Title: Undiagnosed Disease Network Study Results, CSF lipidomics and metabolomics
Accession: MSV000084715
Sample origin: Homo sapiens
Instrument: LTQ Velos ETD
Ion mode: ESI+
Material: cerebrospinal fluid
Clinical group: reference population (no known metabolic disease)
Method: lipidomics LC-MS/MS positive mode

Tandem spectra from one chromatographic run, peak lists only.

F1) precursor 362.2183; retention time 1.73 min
| m/z | rel. int. |
|---|---|
| 99.0454 | 13 |
| 101.1223 | 9 |
| 113.1040 | 7 |
| 115.1364 | 5 |
| 157.0404 | 7 |
| 181.0978 | 4 |
| 198.9993 | 3 |
| 277.1606 | 4 |
| 298.8939 | 6 |
| 301.1389 | 4 |
| 302.1270 | 10 |
| 303.0983 | 8 |
| 304.0022 | 3 |
| 305.1625 | 3 |
| 317.2263 | 5 |
| 318.1537 | 4 |
| 320.1567 | 4 |
| 326.2837 | 4 |
| 327.1171 | 20 |
| 343.3352 | 4 |
| 344.2890 | 27 |
| 345.1446 | 100 |

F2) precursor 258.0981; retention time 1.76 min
| m/z | rel. int. |
|---|---|
| 173.1111 | 3 |
| 199.0616 | 5 |
| 200.0262 | 2 |
| 212.1296 | 4 |
| 213.1330 | 6 |
| 214.1718 | 3 |
| 216.9218 | 2 |
| 223.1992 | 19 |
| 230.2099 | 2 |
| 239.1529 | 3 |
| 240.1410 | 18 |
| 241.0977 | 100 |

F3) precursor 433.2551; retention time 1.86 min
| m/z | rel. int. |
|---|---|
| 141.1487 | 13 |
| 211.0835 | 11 |
| 247.2202 | 8 |
| 275.2176 | 24 |
| 289.2461 | 13 |
| 291.0623 | 12 |
| 313.0727 | 15 |
| 318.9766 | 15 |
| 320.9635 | 47 |
| 322.8267 | 19 |
| 335.3052 | 13 |
| 345.2037 | 33 |
| 353.2914 | 8 |
| 359.1853 | 12 |
| 373.0824 | 29 |
| 375.1498 | 29 |
| 387.1678 | 11 |
| 389.1765 | 17 |
| 397.1834 | 20 |
| 403.0989 | 12 |
| 415.1549 | 80 |
| 416.2276 | 100 |

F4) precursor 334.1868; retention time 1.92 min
| m/z | rel. int. |
|---|---|
| 97.1217 | 38 |
| 99.1345 | 22 |
| 101.0507 | 30 |
| 109.0606 | 14 |
| 111.1181 | 19 |
| 112.9738 | 22 |
| 115.1106 | 28 |
| 123.1266 | 18 |
| 139.0458 | 11 |
| 141.1612 | 13 |
| 149.0298 | 27 |
| 155.0787 | 11 |
| 157.1202 | 21 |
| 167.1624 | 10 |
| 169.0219 | 25 |
| 171.0845 | 51 |
| 187.1959 | 12 |
| 257.1768 | 12 |
| 274.1329 | 9 |
| 299.1682 | 26 |
| 316.1891 | 29 |
| 317.1992 | 100 |

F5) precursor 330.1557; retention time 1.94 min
| m/z | rel. int. |
|---|---|
| 111.1217 | 2 |
| 113.1080 | 2 |
| 136.9963 | 3 |
| 145.1217 | 4 |
| 157.1539 | 4 |
| 169.0868 | 8 |
| 180.0414 | 2 |
| 186.2153 | 12 |
| 198.1104 | 3 |
| 207.1441 | 6 |
| 253.0677 | 17 |
| 256.0670 | 3 |
| 267.1339 | 10 |
| 270.0322 | 10 |
| 272.0694 | 12 |
| 284.1559 | 6 |
| 285.1416 | 6 |
| 288.1643 | 2 |
| 294.2433 | 3 |
| 295.1283 | 8 |
| 312.0333 | 23 |
| 313.1080 | 100 |

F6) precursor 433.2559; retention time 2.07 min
| m/z | rel. int. |
|---|---|
| 123.1285 | 9 |
| 151.1911 | 8 |
| 239.2315 | 6 |
| 270.9931 | 11 |
| 275.1115 | 9 |
| 289.2171 | 22 |
| 303.1206 | 8 |
| 305.1928 | 7 |
| 313.0844 | 10 |
| 320.9342 | 34 |
| 323.0226 | 17 |
| 335.1214 | 11 |
| 345.1838 | 17 |
| 373.0687 | 42 |
| 375.2618 | 22 |
| 387.2095 | 9 |
| 389.4214 | 19 |
| 392.2789 | 10 |
| 397.1780 | 11 |
| 398.0959 | 14 |
| 415.2021 | 100 |
| 416.2931 | 93 |

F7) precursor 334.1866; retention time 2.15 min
| m/z | rel. int. |
|---|---|
| 97.1261 | 30 |
| 99.1250 | 17 |
| 101.1091 | 41 |
| 109.1376 | 19 |
| 111.0967 | 16 |
| 113.0993 | 32 |
| 115.0887 | 30 |
| 123.0317 | 17 |
| 131.0855 | 13 |
| 141.0968 | 14 |
| 149.0312 | 25 |
| 157.0803 | 21 |
| 167.0643 | 17 |
| 169.1548 | 23 |
| 171.1139 | 40 |
| 204.1267 | 16 |
| 257.1800 | 12 |
| 271.1984 | 12 |
| 299.2267 | 27 |
| 316.1942 | 48 |
| 317.0961 | 100 |
| 325.3321 | 38 |

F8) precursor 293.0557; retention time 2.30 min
| m/z | rel. int. |
|---|---|
| 197.0304 | 41 |
| 215.0573 | 97 |
| 242.9921 | 15 |
| 261.0154 | 100 |
| 275.0251 | 57 |

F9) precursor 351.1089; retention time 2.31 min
| m/z | rel. int. |
|---|---|
| 123.0353 | 12 |
| 164.1121 | 12 |
| 171.1801 | 73 |
| 172.2221 | 40 |
| 193.1264 | 20 |
| 210.2292 | 68 |
| 211.1071 | 35 |
| 218.1670 | 98 |
| 219.1747 | 17 |
| 232.0636 | 15 |
| 266.9949 | 20 |
| 291.2368 | 15 |
| 292.9462 | 73 |
| 304.3134 | 17 |
| 305.1902 | 11 |
| 307.2756 | 11 |
| 308.2484 | 41 |
| 309.0532 | 11 |
| 319.2763 | 18 |
| 323.2031 | 11 |
| 331.3306 | 27 |
| 333.3020 | 100 |

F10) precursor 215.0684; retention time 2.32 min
| m/z | rel. int. |
|---|---|
| 71.0816 | 6 |
| 83.0719 | 18 |
| 97.0301 | 11 |
| 101.0517 | 25 |
| 119.0648 | 100 |
| 137.0531 | 3 |
| 165.0069 | 11 |
| 183.0930 | 3 |
| 184.9962 | 2 |
| 197.0474 | 6 |

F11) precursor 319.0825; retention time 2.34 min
| m/z | rel. int. |
|---|---|
| 114.0907 | 6 |
| 123.1546 | 9 |
| 124.1499 | 8 |
| 155.0962 | 7 |
| 157.9595 | 9 |
| 163.0478 | 7 |
| 192.9596 | 6 |
| 199.2353 | 27 |
| 215.1518 | 8 |
| 221.1635 | 29 |
| 241.2614 | 5 |
| 243.2199 | 6 |
| 244.1911 | 7 |
| 271.1982 | 15 |
| 272.2902 | 16 |
| 273.1505 | 23 |
| 283.2074 | 12 |
| 287.0840 | 7 |
| 299.2914 | 12 |
| 300.2060 | 24 |
| 301.1717 | 100 |
| 302.1938 | 30 |

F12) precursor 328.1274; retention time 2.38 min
| m/z | rel. int. |
|---|---|
| 114.0938 | 11 |
| 132.0949 | 3 |
| 133.1766 | 19 |
| 134.0376 | 17 |
| 177.1291 | 8 |
| 178.1274 | 9 |
| 222.2045 | 10 |
| 239.2528 | 6 |
| 240.2714 | 7 |
| 251.1607 | 2 |
| 252.1614 | 2 |
| 265.2579 | 3 |
| 268.1624 | 3 |
| 283.1136 | 11 |
| 284.2328 | 7 |
| 285.2662 | 3 |
| 291.7962 | 3 |
| 293.1487 | 10 |
| 310.2138 | 16 |
| 311.1633 | 100 |
| 311.8578 | 2 |
